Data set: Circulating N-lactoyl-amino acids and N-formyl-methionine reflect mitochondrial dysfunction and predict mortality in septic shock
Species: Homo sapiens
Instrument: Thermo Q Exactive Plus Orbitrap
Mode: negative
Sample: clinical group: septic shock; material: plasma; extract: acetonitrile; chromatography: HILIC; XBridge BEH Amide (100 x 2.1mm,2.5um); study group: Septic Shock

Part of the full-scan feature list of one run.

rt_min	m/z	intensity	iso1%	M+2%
2.15	71.014	4.2e5	-	-
2.15	580.363	2.3e5	-	-
2.15	801.374	2.3e5	-	-
2.15	435.046	2.1e5	-	-
2.15	147.045	2.1e5	-	-
2.15	707.248	1.9e5	-	-
2.15	714.319	1.7e5	-	-
2.15	97.520	8.3e4	-	-
2.15	225.113	8.1e4	-	-
2.15	171.030	8.1e4	-	-
2.15	95.014	7.9e4	-	-
2.17	80.916	5.8e5	-	-
2.17	715.315	5.0e5	54	-
2.17	107.050	4.9e5	-	-
2.17	455.070	3.2e5	-	-
2.17	189.004	2.3e5	-	-
2.17	201.035	1.2e5	-	-
2.17	96.021	8.3e4	-	-
2.17	88.293	7.8e4	-	-
2.17	135.971	7.1e4	-	-
2.19	454.172	1.2e6	25	-
2.19	72.993	4.7e5	-	-
2.19	433.118	4.1e5	-	-
2.19	214.018	2.1e5	-	-
2.19	257.078	1.8e5	-	-
2.19	123.045	1.1e5	-	-
2.19	108.773	1.1e5	-	-
2.21	554.199	8.8e5	-	-
2.21	89.025	5.5e5	-	-
2.21	449.254	4.7e5	-	-
2.21	449.082	3.9e5	-	-
2.21	451.080	3.7e5	-	-
2.21	100.004	3.6e5	-	-
2.21	113.061	2.3e5	-	-
2.21	218.046	2.2e5	-	-
2.21	147.066	1.4e5	-	-
2.21	194.057	1.2e5	-	-
2.21	179.844	1.0e5	-	-
2.21	803.423	9.6e4	-	-
2.21	97.733	8.5e4	-	-
2.21	82.017	6.2e4	-	-
2.23	200.031	1.1e6	-	-
2.23	87.009	1.0e6	7	-
2.23	78.706	9.9e5	-	-
2.23	505.220	4.3e5	-	-
2.23	353.377	3.6e5	-	-
2.23	71.014	3.3e5	-	-
2.23	199.134	2.6e5	-	-
2.23	132.067	2.1e5	-	-
2.23	136.040	1.1e5	-	-
2.23	343.139	9.4e4	-	-
2.23	106.043	9.4e4	-	-
2.23	802.377	9.1e4	-	-
2.23	343.085	9.0e4	-	-
2.25	107.050	9.7e5	-	-
2.25	156.041	6.1e5	-	-
2.25	113.024	4.3e5	-	-
2.25	111.020	3.4e5	-	-
2.25	140.986	1.7e5	-	-
2.25	88.543	1.5e5	-	-
2.25	409.158	1.1e5	-	-
2.27	88.292	9.7e5	-	-
2.27	729.311	9.5e5	43	15
2.27	73.030	6.8e5	-	-
2.27	78.593	4.9e5	-	-
2.27	78.818	2.7e5	-	-
2.27	351.145	2.1e5	-	-
2.27	354.194	2.0e5	-	-
2.27	268.127	1.9e5	-	-
2.27	510.253	1.6e5	-	-
2.27	113.036	1.6e5	-	-
2.27	745.284	1.5e5	-	-
2.27	457.171	1.5e5	-	-
2.27	848.494	1.4e5	63	-
2.27	135.045	1.4e5	-	-
2.27	451.138	1.4e5	-	-
2.27	467.156	1.3e5	-	-
2.27	455.192	1.3e5	-	-
2.27	543.172	1.3e5	-	-
2.27	579.349	1.1e5	-	-
2.29	453.086	7.6e5	34	-
2.29	435.163	6.3e5	-	-
2.29	194.049	1.7e5	-	-
2.29	537.332	1.6e5	-	-
2.29	311.222	1.5e5	-	-
2.29	345.155	1.3e5	-	-
2.29	90.010	1.2e5	-	-
2.29	163.112	1.0e5	-	-
2.29	242.985	8.8e4	-	-
2.29	170.979	6.6e4	-	-
2.29	267.091	6.6e4	-	-
2.31	707.355	1.0e6	-	-
2.31	155.002	6.5e5	-	-
2.31	461.219	2.6e5	-	-
2.31	167.082	1.4e5	-	-
2.31	815.387	8.2e4	-	-
2.31	343.087	6.7e4	-	-
2.31	105.038	5.9e4	-	-
2.33	352.940	7.4e5	20	-
2.33	353.388	4.9e5	-	-
